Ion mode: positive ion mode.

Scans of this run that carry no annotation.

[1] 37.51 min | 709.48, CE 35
579.51 = 3
596.83 = 11
597.59 = 100
691.58 = 3

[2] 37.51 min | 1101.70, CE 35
339.12 = 6
485.30 = 22
486.32 = 8
504.26 = 4
514.23 = 4
598.38 = 4
607.15 = 8
647.33 = 28
665.28 = 100
875.42 = 3
891.49 = 5
892.37 = 6
970.44 = 8
988.43 = 5
1043.40 = 16
1073.46 = 3
1083.62 = 35

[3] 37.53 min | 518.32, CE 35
184.19 = 34
500.30 = 100

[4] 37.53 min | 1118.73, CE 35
822.52 = 100
840.36 = 22
1008.57 = 16
1024.45 = 14

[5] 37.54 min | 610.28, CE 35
195.15 = 14
236.18 = 7
365.29 = 11
366.31 = 4
368.19 = 11
397.27 = 96
398.32 = 24
434.19 = 3
436.06 = 16
448.21 = 100
449.23 = 24
577.28 = 22
578.28 = 8
592.26 = 4

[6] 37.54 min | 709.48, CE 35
597.44 = 100

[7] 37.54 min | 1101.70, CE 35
339.23 = 5
391.40 = 4
485.27 = 20
486.28 = 8
504.24 = 5
514.27 = 3
607.32 = 12
647.24 = 37
665.27 = 100
833.95 = 3
891.43 = 8
892.44 = 5
970.47 = 6
988.58 = 5
1043.44 = 19
1083.59 = 32

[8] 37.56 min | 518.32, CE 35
184.14 = 35
500.31 = 100

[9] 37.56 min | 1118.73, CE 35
747.28 = 48
765.28 = 48
779.71 = 32
987.72 = 64
1043.53 = 100
1045.55 = 52
1100.63 = 17

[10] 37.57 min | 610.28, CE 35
195.14 = 14
236.27 = 7
365.23 = 10
366.24 = 5
368.19 = 11
397.27 = 100
398.32 = 24
436.17 = 14
437.25 = 3
448.19 = 99
449.24 = 23
577.27 = 24
578.24 = 8

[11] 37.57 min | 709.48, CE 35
597.42 = 100

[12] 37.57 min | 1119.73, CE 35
513.68 = 28
519.22 = 26
588.21 = 12
609.28 = 26
634.98 = 13
709.57 = 34
833.48 = 33
859.36 = 94
893.03 = 49
948.96 = 39
971.74 = 40
1013.49 = 67
1061.46 = 100
1093.03 = 11
1102.48 = 13

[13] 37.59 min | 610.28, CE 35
195.10 = 14
236.19 = 7
365.21 = 12
366.30 = 4
368.18 = 11
369.25 = 3
397.26 = 100
398.28 = 29
436.15 = 13
437.17 = 3
448.22 = 96
449.23 = 23
577.27 = 24
578.26 = 9
592.24 = 3

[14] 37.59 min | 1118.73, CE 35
502.34 = 31
512.39 = 40
541.56 = 100
827.48 = 57
892.73 = 27
1044.66 = 35

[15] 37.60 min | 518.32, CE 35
184.14 = 42
500.38 = 100

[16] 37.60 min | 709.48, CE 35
597.44 = 100

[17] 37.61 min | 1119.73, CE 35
501.32 = 50
511.29 = 98
609.54 = 38
667.46 = 60
745.22 = 100
767.18 = 46
796.37 = 49
906.81 = 23
987.74 = 32
988.87 = 79
1008.64 = 82
1075.88 = 50
1091.73 = 39
1092.37 = 61
1093.04 = 34

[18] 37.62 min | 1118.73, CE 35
666.54 = 18
690.68 = 29
749.60 = 19
794.77 = 100
964.84 = 26
1008.65 = 26
1062.19 = 34
1065.99 = 23
1081.44 = 42

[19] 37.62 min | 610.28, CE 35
195.08 = 13
236.16 = 7
365.16 = 13
366.20 = 4
368.12 = 11
397.23 = 97
398.23 = 25
436.14 = 15
437.27 = 3
448.23 = 100
449.29 = 26
577.28 = 22
578.27 = 8
592.31 = 3

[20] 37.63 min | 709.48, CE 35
597.42 = 100
691.41 = 3

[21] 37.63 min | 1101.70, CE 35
339.29 = 4
391.28 = 4
485.23 = 15
486.26 = 9
504.31 = 5
514.24 = 4
598.34 = 3
607.39 = 9
632.41 = 3
647.26 = 33
665.25 = 100
834.37 = 3
891.49 = 8
892.44 = 5
970.46 = 6
988.55 = 6
1043.50 = 20
1083.55 = 31

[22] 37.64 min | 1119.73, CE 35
397.44 = 18
428.53 = 19
529.18 = 17
577.37 = 100
681.12 = 18
836.26 = 79
948.78 = 50
962.17 = 87
962.92 = 62
992.41 = 34
1009.69 = 78
1031.81 = 75
1059.51 = 14
1073.95 = 24
1075.64 = 56
1092.07 = 46
1101.28 = 46

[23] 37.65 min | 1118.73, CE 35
904.62 = 97
971.45 = 100
1005.32 = 98
1008.62 = 35

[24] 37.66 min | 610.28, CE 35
195.08 = 15
236.26 = 8
365.27 = 11
366.23 = 5
368.17 = 10
397.28 = 100
398.27 = 25
436.18 = 11
448.18 = 92
449.25 = 24
577.29 = 23
578.31 = 10
592.36 = 4

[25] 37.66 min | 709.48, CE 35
597.43 = 100

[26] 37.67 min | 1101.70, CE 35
339.19 = 6
372.30 = 4
391.15 = 4
485.26 = 19
486.30 = 9
504.39 = 6
514.26 = 3
536.30 = 3
607.34 = 8
632.41 = 4
647.23 = 28
664.80 = 10
665.41 = 100
873.70 = 4
891.30 = 8
892.24 = 4
970.43 = 6
988.43 = 4
1043.42 = 23
1083.55 = 32

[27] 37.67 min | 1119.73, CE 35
486.31 = 8
621.41 = 25
722.50 = 49
795.24 = 44
799.26 = 20
877.25 = 17
914.59 = 35
972.32 = 50
1019.52 = 28
1030.99 = 28
1039.03 = 10
1073.59 = 85
1075.75 = 100

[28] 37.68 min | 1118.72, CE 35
844.03 = 100
956.42 = 63
987.81 = 69
1072.52 = 26

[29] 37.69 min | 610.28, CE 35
174.19 = 4
195.08 = 13
236.14 = 6
365.23 = 11
366.26 = 3
368.25 = 11
397.24 = 100
398.21 = 24
436.10 = 15
437.18 = 3
448.20 = 97
449.29 = 21
577.26 = 24
578.26 = 10
592.27 = 4

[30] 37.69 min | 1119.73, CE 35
586.42 = 55
615.01 = 26
642.52 = 23
667.50 = 36
761.62 = 84
864.32 = 100
879.33 = 30
896.36 = 24
948.63 = 38
957.56 = 34
1047.52 = 41
1092.04 = 65
1101.32 = 50

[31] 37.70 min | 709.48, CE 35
596.95 = 23
597.58 = 100
691.58 = 3

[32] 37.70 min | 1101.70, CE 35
339.24 = 4
485.30 = 21
486.31 = 7
504.17 = 5
514.34 = 3
607.33 = 8
632.33 = 4
647.26 = 33
665.25 = 100
891.43 = 10
892.52 = 6
970.50 = 5
988.44 = 4
1043.39 = 20
1073.45 = 4
1083.63 = 31

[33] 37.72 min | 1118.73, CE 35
603.16 = 5
662.51 = 5
858.67 = 26
877.18 = 24
920.41 = 32
939.92 = 23
1006.46 = 10
1007.62 = 4
1068.58 = 100

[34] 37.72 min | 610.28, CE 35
195.09 = 14
236.24 = 7
365.24 = 11
366.37 = 4
368.17 = 11
397.28 = 100
398.26 = 24
436.19 = 14
448.21 = 93
449.22 = 24
577.30 = 22
578.30 = 7

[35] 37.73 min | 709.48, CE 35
597.46 = 100

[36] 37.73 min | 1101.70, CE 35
339.16 = 5
372.23 = 3
391.18 = 4
485.23 = 22
486.23 = 6
504.31 = 7
514.30 = 4
536.27 = 3
598.27 = 3
607.38 = 8
647.31 = 35
665.24 = 100
745.28 = 4
891.53 = 9
892.43 = 7
970.41 = 7
988.38 = 4
1043.40 = 17
1083.07 = 3
1083.69 = 27

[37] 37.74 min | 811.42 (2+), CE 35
456.10 = 3
666.15 = 11
680.15 = 56
681.00 = 8
722.75 = 13
728.18 = 5
736.62 = 100
737.45 = 23
787.75 = 9
788.56 = 14
793.18 = 7
794.03 = 5
801.70 = 4
994.43 = 4
1065.54 = 7
1066.53 = 5
1164.55 = 15
1165.56 = 12
1166.47 = 4
1221.62 = 7
1222.70 = 4

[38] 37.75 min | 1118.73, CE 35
357.32 = 89
486.58 = 100
663.80 = 23
667.52 = 32
723.29 = 39
760.85 = 69
956.59 = 86
1002.47 = 27
1006.06 = 24

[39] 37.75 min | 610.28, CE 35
195.09 = 14
236.23 = 7
365.25 = 12
366.24 = 4
368.23 = 10
397.25 = 100
398.25 = 27
436.09 = 13
437.27 = 4
448.19 = 95
449.21 = 27
577.31 = 21
578.26 = 9
592.32 = 3

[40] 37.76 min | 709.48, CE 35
597.40 = 100

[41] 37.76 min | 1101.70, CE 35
339.23 = 7
485.32 = 14
486.31 = 7
504.36 = 4
607.25 = 10
647.26 = 27
665.27 = 100
891.40 = 8
892.33 = 6
970.46 = 5
1043.45 = 18
1083.65 = 30

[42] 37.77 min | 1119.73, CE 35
635.58 = 40
653.92 = 44
673.46 = 23
749.47 = 77
834.74 = 71
941.57 = 18
956.27 = 31
957.20 = 100
1055.29 = 20
1061.40 = 74
1062.21 = 40
1091.63 = 22

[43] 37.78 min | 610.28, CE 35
195.06 = 14
236.16 = 8
365.21 = 12
366.19 = 5
368.21 = 10
397.21 = 92
398.23 = 28
436.17 = 11
437.25 = 3
448.18 = 100
449.22 = 24
577.26 = 22
578.27 = 11
592.17 = 3

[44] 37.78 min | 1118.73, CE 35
485.38 = 54
608.31 = 55
634.38 = 95
754.89 = 85
838.58 = 40
890.57 = 27
990.58 = 100
1074.29 = 41
1091.73 = 23

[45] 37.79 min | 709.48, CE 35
596.38 = 10
597.55 = 100

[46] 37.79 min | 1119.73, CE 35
503.34 = 20
583.62 = 13
611.56 = 24
617.52 = 30
649.45 = 27
654.60 = 77
661.86 = 13
796.23 = 78
847.69 = 13
848.78 = 62
877.64 = 100
906.20 = 43
958.63 = 18
962.94 = 53
1020.73 = 12
1091.19 = 25
1102.15 = 35

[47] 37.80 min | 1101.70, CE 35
339.11 = 7
391.34 = 3
485.32 = 22
486.23 = 8
504.34 = 6
598.35 = 3
607.27 = 8
619.53 = 3
632.17 = 4
647.33 = 25
665.31 = 100
745.23 = 4
891.41 = 5
892.49 = 8
970.47 = 6
988.42 = 4
1043.35 = 19
1073.70 = 4
1083.66 = 34

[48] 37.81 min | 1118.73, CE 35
487.23 = 100
664.42 = 88
739.32 = 70
761.54 = 93
807.29 = 71
1100.54 = 99

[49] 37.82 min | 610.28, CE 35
174.12 = 3
195.15 = 15
236.20 = 8
365.21 = 12
366.29 = 4
368.19 = 10
397.24 = 100
398.32 = 21
436.21 = 13
448.18 = 97
449.24 = 24
577.27 = 24
578.29 = 8
592.27 = 3

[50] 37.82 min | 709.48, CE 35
596.82 = 12
597.59 = 100
691.33 = 5

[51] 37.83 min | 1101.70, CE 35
339.11 = 5
485.27 = 20
486.32 = 6
504.38 = 6
514.24 = 4
607.32 = 9
632.33 = 3
647.34 = 29
665.30 = 100
745.29 = 3
891.46 = 7
892.37 = 5
970.49 = 7
988.41 = 4
1043.46 = 19
1073.49 = 4
1083.05 = 5
1083.65 = 31

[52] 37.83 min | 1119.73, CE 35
524.59 = 15
698.28 = 39
818.77 = 13
892.42 = 49
893.66 = 7
957.32 = 8
966.45 = 21
1013.81 = 32
1061.66 = 30
1075.69 = 56
1091.33 = 100
1101.94 = 12

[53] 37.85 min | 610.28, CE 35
195.08 = 15
236.21 = 6
365.23 = 10
366.30 = 6
368.18 = 11
369.26 = 4
397.29 = 100
398.30 = 36
436.17 = 15
437.21 = 3
448.20 = 98
449.23 = 35
577.24 = 26
578.34 = 11
592.36 = 4

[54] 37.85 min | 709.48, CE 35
317.41 = 4
596.92 = 22
597.60 = 100
691.35 = 6

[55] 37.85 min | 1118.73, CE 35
606.52 = 16
670.43 = 50
681.67 = 58
874.48 = 24
902.54 = 19
908.65 = 17
914.44 = 100
987.99 = 85

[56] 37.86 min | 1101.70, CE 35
339.21 = 5
372.23 = 3
485.24 = 16
486.29 = 7
598.25 = 3
607.38 = 11
647.39 = 27
665.24 = 100
745.25 = 4
891.38 = 10
892.36 = 7
970.37 = 4
988.44 = 4
1043.39 = 21
1073.40 = 3
1083.59 = 26

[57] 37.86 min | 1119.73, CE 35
863.94 = 56
877.53 = 30
893.66 = 100
909.16 = 36
934.63 = 88
948.41 = 75
956.96 = 47
962.77 = 49
996.64 = 60
1091.55 = 36
1101.70 = 31

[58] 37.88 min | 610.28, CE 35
195.16 = 16
236.17 = 8
365.26 = 11
366.27 = 4
368.27 = 9
397.26 = 99
398.30 = 25
434.16 = 3
436.12 = 14
448.21 = 100
449.23 = 26
577.29 = 24
578.35 = 9

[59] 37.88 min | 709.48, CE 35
596.56 = 15
597.56 = 100

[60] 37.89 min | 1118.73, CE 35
431.50 = 18
616.65 = 100
722.54 = 47
740.64 = 63
858.68 = 22
956.36 = 14
